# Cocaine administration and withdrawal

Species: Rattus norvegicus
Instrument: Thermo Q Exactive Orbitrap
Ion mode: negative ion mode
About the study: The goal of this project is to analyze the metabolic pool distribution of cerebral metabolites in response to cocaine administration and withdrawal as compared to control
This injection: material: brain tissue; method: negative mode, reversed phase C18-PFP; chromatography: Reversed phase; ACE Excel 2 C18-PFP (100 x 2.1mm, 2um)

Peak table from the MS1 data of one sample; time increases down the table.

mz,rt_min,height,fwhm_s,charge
410.3,4.35,1.4e4,4,1
423.3,4.35,1.3e4,3,-
467.3,4.35,5.9e3,3,-
397.3,4.35,5.7e3,2,1
224.3,4.35,5.2e3,4,-
227.2,4.35,9.8e3,6,-
360.2,4.35,6.0e3,3,-
744.9,4.36,5.9e3,2,-
326.1,4.36,5.3e3,2,-
226.2,4.37,2.0e4,2,-
252.1,4.37,1.1e4,3,-
329.3,4.37,9.8e3,2,-
345.2,4.37,5.6e3,3,-
242.2,4.38,1.5e4,2,-
351.2,4.38,1.1e4,3,1
342.1,4.38,5.1e3,5,-
229.1,4.39,2.3e4,2,1
625.2,4.39,6.5e3,2,-
228.5,4.39,5.7e3,10,-
365.3,4.39,5.5e3,2,-
142.1,4.40,3.0e4,2,-
307.2,4.40,2.7e4,2,1
391.1,4.40,1.2e4,2,-
413.2,4.40,9.8e3,3,-
206.1,4.40,9.5e3,2,-
496.8,4.40,6.3e3,2,-
331.2,4.41,2.0e4,2,1
297.3,4.42,1.1e4,2,1
346.1,4.42,1.0e4,2,-
350.3,4.42,8.0e3,2,-
330.2,4.42,5.6e3,3,-
295.2,4.42,5.5e3,3,-
970.9,4.43,5.3e3,5,-
188.1,4.45,1.6e4,2,-
189.1,4.45,8.9e3,3,-
826.5,4.45,6.5e3,3,-
809.1,4.45,5.4e3,4,-
493.3,4.46,2.6e4,2,1
187.1,4.46,2.6e4,2,-
235.3,4.46,2.4e4,2,-
304.2,4.46,1.5e4,2,-
466.3,4.46,1.1e4,3,-
598.8,4.46,6.9e3,2,-
559.1,4.46,5.8e3,3,1
989.3,4.46,5.6e3,4,-
572.0,4.46,5.5e3,4,-
239.1,4.46,7.1e3,3,-
338.2,4.47,5.9e3,3,-
334.9,4.49,8.4e3,2,-
943.6,4.50,6.8e3,3,-
314.2,4.50,6.2e3,3,-
954.8,4.50,8.3e3,2,-
447.3,4.50,7.3e3,3,-
944.2,4.50,5.3e3,3,1
528.4,4.51,9.0e3,2,-
621.1,4.51,6.7e3,3,1
613.0,4.51,5.3e3,6,-
493.3,4.52,3.7e4,2,1
235.2,4.52,2.5e4,2,-
515.3,4.52,2.5e4,2,1
598.8,4.52,1.2e4,3,1
449.4,4.52,5.5e3,4,-
529.3,4.52,5.4e3,3,1
424.3,4.53,2.2e4,2,-
461.2,4.53,5.5e3,3,-
166.2,4.54,2.0e4,2,-
355.2,4.54,1.7e4,3,-
392.3,4.54,1.5e4,2,1
390.2,4.54,5.8e3,3,-
444.3,4.54,3.3e4,2,1
367.2,4.54,1.1e4,2,-
466.3,4.54,7.3e3,2,-
341.2,4.55,1.6e4,2,1
951.6,4.55,5.6e3,4,1
244.1,4.55,5.1e3,3,-
761.8,4.55,5.0e3,3,-
436.4,4.56,9.2e3,3,1
272.8,4.56,7.3e3,8,-
607.3,4.56,5.2e3,4,-
761.3,4.56,5.1e3,7,-
211.1,4.57,1.8e4,2,1
246.1,4.58,1.7e4,3,-
215.2,4.58,1.1e4,2,1
283.2,4.58,8.1e3,6,-
296.2,4.58,6.4e3,2,-
247.1,4.58,5.9e3,5,-
403.3,4.59,1.9e4,2,1
425.2,4.59,8.0e3,6,1
307.3,4.60,1.0e4,2,1
476.3,4.60,7.4e3,3,-
485.0,4.60,5.9e3,5,-
356.5,4.61,1.0e4,11,-
262.1,4.61,9.3e3,2,-
209.1,4.62,6.3e3,2,-
264.3,4.62,6.3e3,4,-
407.4,4.62,5.4e3,3,-
187.1,4.63,8.6e3,2,-
278.3,4.63,6.0e3,2,-
621.4,4.64,3.2e4,2,1
226.2,4.64,7.7e3,2,-
